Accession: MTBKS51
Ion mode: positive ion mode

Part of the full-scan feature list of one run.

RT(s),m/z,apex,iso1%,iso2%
112,484.111,1.8e2,28,14
113,308.083,1.7e2,-,-
118,132.102,2.7e2,-,-
120,121.066,1.8e2,12,-
122,147.043,7.1e2,-,-
122,116.071,1.6e2,-,-
123,164.076,1.7e2,-,-
123,132.101,2.9e2,-,-
130,180.089,1.7e2,11,-
131,124.040,1.7e2,-,-
138,538.117,8.4e2,25,15
144,209.044,3.4e2,-,-
144,227.075,1.7e2,-,-
144,226.069,7.2e2,-,-
145,210.074,5.7e2,-,-
145,164.072,1.9e2,-,-
152,310.075,5.6e2,-,-
152,328.085,3.7e2,15,12
152,461.958,3.0e2,-,-
152,166.037,2.6e2,10,-
152,118.033,2.3e2,-,-
152,380.996,2.3e2,-,-
152,431.996,1.9e2,-,-
152,148.026,1.8e2,-,-
153,240.050,4.6e2,-,-
154,166.086,4.6e2,-,-
154,120.081,3.7e2,-,-
162,220.119,1.6e2,-,-
164,125.024,2.4e2,9,-
187,392.142,2.4e2,22,-
193,188.071,3.8e2,-,-
193,191.034,1.9e2,-,-
193,205.098,1.7e2,12,-
198,158.963,2.0e2,9,-
199,422.017,2.4e2,36,-
200,207.054,1.3e3,-,-
200,369.106,1.1e3,21,-
200,817.150,4.5e2,36,23
200,502.978,3.2e2,21,29
200,208.065,2.6e2,-,-
200,414.153,1.1e3,25,14
200,862.200,4.9e2,44,-
200,130.065,4.7e2,13,-
200,498.160,3.6e2,33,12
200,253.113,1.6e2,-,-
201,202.126,3.7e2,-,-
205,207.063,1.8e2,-,-
209,249.085,1.9e2,-,-
224,741.204,1.0e3,35,11
224,595.152,3.0e2,29,-
229,225.073,1.0e3,-,-
229,664.094,3.6e2,-,-
229,440.034,3.3e2,-,-
229,208.072,3.3e2,-,-
229,386.114,2.9e2,-,-
229,635.140,2.8e2,37,-
229,441.039,2.5e2,-,-
229,795.210,2.3e2,39,25
229,827.149,2.3e2,38,-
229,790.253,2.2e2,-,-
229,226.082,1.9e2,-,-
229,411.080,1.8e2,-,-
230,224.069,1.9e2,-,-
230,387.120,1.6e2,-,-
231,399.115,4.8e2,26,12
231,237.069,4.1e2,-,-
232,160.077,2.7e2,-,-
234,193.126,2.4e2,-,-
238,207.064,4.2e2,18,-
238,611.149,3.4e2,31,-
238,404.148,3.0e2,23,-
238,225.076,2.4e2,-,-
240,207.138,2.5e2,-,-
249,1343.315,4.3e2,66,30
255,595.150,1.5e3,32,9
255,433.104,2.3e2,28,-
260,236.182,4.8e2,-,-
267,160.076,2.2e2,-,-
273,207.138,2.6e2,-,-
273,440.104,1.6e2,42,-
276,579.155,1.6e3,31,8
276,433.103,8.0e2,27,-
287,441.131,1.8e2,-,-
292,735.066,7.9e2,35,27
292,1415.202,7.9e2,67,37
292,1045.169,6.0e2,49,19
292,698.175,5.5e2,40,-
292,1074.129,4.0e2,-,-
292,225.075,3.8e2,19,-
292,703.128,2.9e2,30,-
292,734.060,2.5e2,-,-
292,681.145,2.4e2,41,-
292,512.199,1.7e2,-,-
293,647.107,2.0e3,32,12
293,1075.131,1.3e3,50,30
293,340.072,8.8e2,-,-
293,208.073,6.7e2,-,-
293,341.080,5.6e2,21,-
293,323.072,5.0e2,20,-
293,207.412,4.9e2,-,-
293,358.109,4.2e2,21,-
293,207.481,4.1e2,-,-
293,705.107,3.2e2,38,-
293,175.039,3.2e2,11,-
293,679.133,2.8e2,50,-
293,517.123,2.4e2,34,-
293,1385.246,2.1e2,62,-
293,512.194,2.0e2,28,-
293,633.091,1.9e2,-,-
293,1414.197,1.8e2,-,-
293,987.172,1.8e2,52,-
293,325.053,2.8e2,-,-
293,392.037,1.7e2,-,-
297,735.065,6.6e2,40,29
297,734.058,3.7e2,-,-
297,435.017,3.6e2,-,-
297,705.104,3.3e2,-,-
298,358.107,6.2e2,17,4
298,341.080,3.0e2,-,-
298,394.999,2.9e2,-,-
298,436.022,2.1e2,26,13
298,698.172,1.6e2,-,-
325,575.161,1.0e3,31,-
345,369.112,2.4e2,20,-
354,398.160,3.1e2,24,12
354,236.113,4.3e2,18,-
355,451.070,2.1e2,-,-
453,158.962,3.1e2,-,-
537,404.201,2.3e2,28,-
538,387.172,1.4e3,31,-
538,418.216,3.1e2,26,-
538,105.071,2.0e2,11,-
733,484.375,1.9e2,33,-
881,637.291,2.7e2,34,12
885,454.418,1.7e2,44,-
893,478.431,1.9e2,-,-
896,282.276,3.5e2,-,-
899,440.388,1.8e2,-,-
900,452.406,1.7e2,-,-
905,620.250,4.4e2,-,-
906,621.255,1.1e3,41,11
907,528.419,1.7e2,-,-
909,478.430,2.1e2,-,-
909,182.965,1.9e2,-,-
909,466.429,2.5e2,-,-
910,468.443,2.7e2,47,-
911,614.507,1.7e2,-,-
912,492.445,2.8e2,-,-
913,184.987,3.0e2,-,-
914,454.426,1.8e2,-,-
914,576.533,1.7e2,-,-
914,470.461,1.6e2,-,-
914,480.445,3.1e2,-,-
914,483.457,1.6e2,-,-
914,528.414,1.6e2,-,-
916,495.462,1.7e2,-,-
917,111.017,9.4e2,-,-
917,112.016,5.5e2,-,-
917,139.990,3.2e2,-,-
917,100.509,3.1e2,-,-
917,141.985,1.7e2,-,-
918,482.458,3.4e2,-,-
918,470.464,1.8e2,-,-
918,111.523,2.0e2,-,-
919,495.466,1.8e2,-,-
919,371.099,3.0e2,-,-
919,490.430,1.9e2,-,-
919,554.166,1.6e2,-,-
920,593.265,2.8e2,-,-
920,518.460,2.6e2,-,-
921,530.459,1.8e2,-,-
921,483.462,1.5e2,-,-
922,549.513,1.6e2,-,-
923,494.461,3.7e2,-,-
923,556.465,1.6e2,-,-
924,614.513,2.0e2,-,-
925,141.977,2.1e2,-,-
925,588.535,1.8e2,-,-
926,496.474,3.9e2,-,-
926,523.494,1.9e2,-,-
927,606.584,1.9e2,55,-
927,143.963,1.8e2,-,-
928,506.461,3.4e2,49,-
928,468.441,2.7e2,-,-
928,490.425,1.6e2,-,-
928,504.445,2.2e2,-,-
928,452.410,2.0e2,-,-
928,558.491,1.9e2,-,-
928,464.415,1.7e2,-,-
929,484.477,2.4e2,-,-
930,588.533,2.0e2,-,-
930,570.467,2.0e2,-,-
930,438.391,1.5e2,-,-
930,520.476,4.1e2,-,-
930,600.527,1.7e2,-,-
932,556.459,1.6e2,-,-
932,533.476,1.7e2,-,-
933,558.489,2.0e2,-,-
934,532.476,3.0e2,-,-
934,507.467,1.6e2,-,-
934,522.491,4.7e2,-,-
934,508.476,4.2e2,-,-
934,547.492,1.8e2,-,-
935,606.583,2.1e2,-,-
935,497.477,1.7e2,-,-
936,482.455,3.4e2,-,-
936,470.461,1.8e2,-,-
936,452.406,1.7e2,-,-
936,182.968,1.6e2,-,-
937,516.444,1.6e2,-,-
937,510.491,4.2e2,-,-
938,534.491,4.2e2,-,-
938,572.488,2.5e2,-,-
938,338.337,1.6e2,-,-
939,582.574,1.6e2,-,-
941,512.505,2.7e2,-,-
941,511.493,1.9e2,-,-
941,495.461,1.8e2,-,-
941,452.410,1.7e2,-,-
941,533.476,1.8e2,-,-
941,567.558,1.6e2,-,-
942,536.506,4.7e2,-,-
942,648.620,1.6e2,-,-
943,523.490,2.3e2,-,-
943,596.594,1.9e2,-,-
944,524.505,4.5e2,-,-
944,591.550,1.7e2,-,-
945,537.508,2.4e2,-,-
945,593.565,1.7e2,-,-
945,548.505,4.4e2,51,-
945,584.498,1.7e2,-,-
945,497.482,1.6e2,-,-
946,526.520,2.9e2,47,-
946,540.539,2.9e2,-,-
946,490.430,1.7e2,-,-
946,577.534,1.9e2,-,-
947,574.521,3.2e2,-,-
947,542.448,1.7e2,-,-
947,610.604,1.6e2,-,-
947,546.490,3.1e2,-,-
947,551.523,2.5e2,-,-
947,539.526,2.2e2,-,-
947,523.497,2.1e2,-,-
947,544.475,1.9e2,-,-
947,507.461,1.7e2,-,-
948,395.216,2.3e2,33,-
948,558.491,2.1e2,-,-
948,560.503,3.1e2,-,-
948,565.537,2.5e2,-,-
948,579.551,2.1e2,-,-
948,484.477,2.1e2,-,-
948,408.923,2.0e2,31,49
948,452.405,1.7e2,-,-
949,562.519,4.4e2,-,-
949,509.474,2.0e2,-,-
949,440.354,1.9e2,-,-
949,582.579,1.8e2,51,-
949,593.572,1.6e2,-,-
949,550.520,4.8e2,-,-
950,519.457,1.6e2,-,-
950,498.491,2.5e2,-,-
950,586.516,2.3e2,-,-
950,525.507,2.1e2,-,-
950,438.384,1.7e2,-,-
951,576.535,4.2e2,51,-
951,572.483,3.1e2,-,-
951,588.534,3.0e2,-,-
951,535.493,2.3e2,-,-
951,575.521,1.8e2,-,-
951,612.539,1.8e2,-,-
951,553.538,2.2e2,-,-
951,547.488,1.8e2,-,-
952,468.434,2.4e2,-,-
953,531.413,3.2e2,-,-
953,556.457,1.7e2,-,-
953,603.545,1.5e2,-,-
953,538.521,4.8e2,-,-
953,552.534,4.5e2,-,-
953,532.466,3.0e2,-,-
954,600.529,2.3e2,-,-
954,628.556,2.1e2,-,-
954,573.489,1.8e2,-,-
954,615.517,1.7e2,-,-
954,610.608,1.6e2,-,-
955,540.534,3.1e2,-,-
955,577.534,2.1e2,-,-
955,521.476,2.0e2,-,-
955,564.535,4.7e2,-,-
955,482.454,2.6e2,-,-
955,618.581,2.4e2,-,-
955,648.622,1.8e2,-,-
955,584.495,1.6e2,-,-
955,650.635,1.6e2,-,-
955,410.350,1.5e2,-,-
956,614.515,2.9e2,-,-
956,584.506,1.6e2,-,-
956,630.578,1.9e2,-,-
957,561.505,1.7e2,-,-
957,563.522,2.4e2,-,-
958,570.468,2.6e2,-,-
959,284.292,3.4e2,-,-
960,539.521,1.8e2,-,-
960,454.396,2.2e2,-,-
960,495.456,1.7e2,-,-
960,561.507,1.6e2,-,-
961,532.471,2.5e2,-,-
961,566.549,4.2e2,-,-
962,612.528,1.6e2,60,-
962,310.301,1.3e3,-,-
962,311.311,4.1e2,-,-
963,482.443,2.9e2,-,-
963,605.567,1.8e2,-,-
963,589.536,1.8e2,-,-
963,642.563,1.8e2,-,-
964,610.603,1.8e2,-,-
965,578.550,4.3e2,54,-
965,558.488,1.8e2,-,-
965,575.518,1.7e2,-,-
965,554.549,3.4e2,-,-
966,591.549,2.0e2,-,-
966,507.456,1.5e2,-,-
966,568.564,2.9e2,-,-
966,572.477,2.8e2,-,-
966,646.607,1.9e2,-,-
966,656.569,1.6e2,-,-
966,595.577,1.5e2,-,-
967,567.550,2.1e2,-,-
967,537.505,2.1e2,-,-
967,468.444,1.6e2,-,-
968,616.562,2.4e2,-,-
968,596.588,1.9e2,-,-
968,584.508,1.7e2,-,-
968,650.634,1.7e2,-,-
969,636.620,1.9e2,-,-
969,589.527,1.7e2,-,-
969,468.422,2.2e2,-,-
969,685.510,1.6e2,-,-
970,634.609,2.2e2,-,-
970,598.517,1.7e2,-,-
970,619.578,1.6e2,-,-
970,589.536,1.6e2,-,-
971,561.499,1.7e2,-,-
971,336.320,3.8e2,29,-
971,630.576,2.1e2,-,-
971,525.501,1.6e2,-,-
972,581.566,1.9e2,-,-
972,535.485,1.8e2,-,-
972,542.434,1.7e2,-,-
972,556.450,1.6e2,-,-
972,582.581,2.1e2,-,-
972,563.516,1.9e2,-,-
972,638.636,1.6e2,-,-
973,549.501,1.8e2,-,-
974,504.441,1.6e2,-,-
975,620.593,2.6e2,-,-
975,480.438,2.0e2,-,-
975,658.499,1.7e2,-,-
976,628.181,8.1e2,62,43
976,642.197,2.4e2,65,-
976,371.096,1.8e2,-,-
976,553.532,1.6e2,-,-
976,603.549,1.6e2,-,-
977,628.558,1.8e2,-,-
977,610.602,1.7e2,-,-
977,697.422,1.7e2,43,27
977,575.516,1.6e2,-,-
977,568.564,2.8e2,-,-
978,586.511,2.0e2,-,-
979,606.270,1.6e3,-,-
979,608.593,2.7e2,-,-
979,607.264,6.7e3,-,-
979,608.283,3.2e3,25,8
979,1213.536,6.1e2,74,-
979,655.261,2.7e2,54,-
979,639.268,2.5e2,45,-
979,629.248,2.4e2,-,-
979,607.579,2.3e2,-,-
979,1212.528,2.0e2,-,-
981,482.455,1.8e2,-,-
982,440.359,2.6e2,-,-
982,586.512,1.8e2,-,-
983,876.637,1.9e2,51,-
984,837.573,1.6e2,58,-
985,636.621,1.7e2,-,-
985,832.612,2.8e2,49,-
985,535.482,1.6e2,-,-
986,572.469,2.6e2,-,-
986,521.472,1.6e2,-,-
987,788.587,3.5e2,48,27
987,793.543,1.9e2,47,35
987,581.559,1.7e2,-,-
987,628.551,1.7e2,-,-
988,101.070,4.1e2,9,-
988,596.590,1.8e2,40,-
988,749.526,1.6e2,54,-
988,584.505,1.6e2,-,-
988,526.413,1.6e2,-,-
988,744.565,4.3e2,49,32
988,644.592,1.7e2,-,-
990,701.547,2.5e2,-,-
